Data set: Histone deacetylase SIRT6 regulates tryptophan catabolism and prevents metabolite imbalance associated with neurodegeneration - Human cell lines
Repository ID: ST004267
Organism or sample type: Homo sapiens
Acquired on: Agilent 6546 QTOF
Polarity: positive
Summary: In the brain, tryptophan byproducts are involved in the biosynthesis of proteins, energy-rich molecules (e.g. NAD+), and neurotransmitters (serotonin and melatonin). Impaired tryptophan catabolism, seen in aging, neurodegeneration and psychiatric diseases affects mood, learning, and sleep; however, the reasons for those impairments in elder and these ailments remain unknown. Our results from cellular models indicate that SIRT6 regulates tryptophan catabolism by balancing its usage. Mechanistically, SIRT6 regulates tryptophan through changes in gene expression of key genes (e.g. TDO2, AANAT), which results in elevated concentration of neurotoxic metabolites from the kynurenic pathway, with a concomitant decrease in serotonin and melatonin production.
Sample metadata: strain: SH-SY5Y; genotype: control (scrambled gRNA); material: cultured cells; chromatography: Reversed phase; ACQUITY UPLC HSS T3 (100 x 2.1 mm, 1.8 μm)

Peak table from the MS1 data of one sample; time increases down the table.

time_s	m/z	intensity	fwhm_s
725	704.356	1.5e4	140
726	371.326	4.9e4	5
726	775.449	2.3e4	155
728	449.148	3.3e4	10
728	372.310	2.6e4	5
728	918.685	1.7e4	178
728	213.148	1.6e4	5
728	466.174	1.5e4	10
730	446.311	4.2e4	5
730	186.185	4.0e4	5
730	367.142	3.3e4	170
731	910.987	2.9e4	159
731	812.953	1.8e4	158
731	745.249	1.6e4	150
732	242.284	2.5e4	10
732	801.945	2.4e4	163
733	223.096	7.0e4	5
733	292.102	6.1e4	165
733	245.078	5.2e4	5
733	177.054	3.9e4	5
733	931.988	1.6e4	175
735	118.094	3.3e4	40
735	223.988	1.5e4	232
736	774.445	8.6e4	169
736	801.973	1.7e4	100
736	219.138	1.7e4	6
737	256.299	2.6e4	8
737	327.008	1.6e4	6
737	329.004	1.5e4	5
737	284.221	1.5e4	5
738	333.166	2.6e4	5
738	311.185	2.5e4	5
740	221.153	3.6e4	5
740	265.188	2.7e4	6
740	802.473	1.5e4	85
740	893.982	1.4e4	114
741	228.195	3.9e4	6
741	639.223	3.4e4	169
741	811.951	3.3e4	157
741	910.486	2.9e4	152
741	243.206	2.5e4	9
741	209.153	2.3e4	8
742	788.963	1.0e5	175
742	890.654	4.8e4	167
742	704.691	1.8e4	145
746	773.944	9.9e4	172
746	497.332	8.9e4	5
746	515.319	7.1e4	5
746	493.337	5.5e4	5
746	449.348	3.9e4	5
746	237.106	3.7e4	5
746	434.311	3.4e4	5
746	507.353	3.3e4	5
746	465.306	3.2e4	5
746	407.301	2.1e4	5
746	802.445	1.9e4	149
749	868.951	2.6e4	101
749	706.933	2.0e4	164
749	579.636	1.9e4	103
750	329.229	4.4e4	6
751	816.718	2.2e4	65
751	307.247	1.6e4	9
752	90.055	2.9e4	487
752	810.377	1.7e4	44
752	238.216	1.4e4	8
754	437.193	8.9e4	5
754	432.237	6.3e4	4
754	947.452	2.1e4	127
755	925.505	2.0e4	172
755	211.169	1.5e4	6
756	213.148	8.1e4	5
756	195.137	5.7e4	5
756	869.453	2.4e4	108
756	93.503	1.6e4	142
756	707.435	1.6e4	177
757	69.993	4.3e4	124
757	891.658	2.6e4	170
757	817.387	2.1e4	66
757	579.971	1.8e4	91
759	112.018	8.3e4	143
759	323.146	7.1e4	6
759	336.141	5.2e4	5
759	359.217	3.6e4	5
759	204.086	2.4e4	207
759	318.190	2.0e4	5
759	948.452	1.8e4	123
759	802.405	1.7e4	113
759	877.955	1.6e4	99
759	865.448	1.5e4	58
759	810.043	1.4e4	50
760	300.289	9.0e4	6
760	89.008	4.4e4	128
760	696.900	2.1e4	133
760	328.357	1.9e4	8
761	310.235	1.2e5	6
761	242.284	4.7e4	8
761	172.169	2.1e4	5
762	227.211	7.2e4	5
762	295.189	3.9e4	5
762	113.017	1.4e4	104
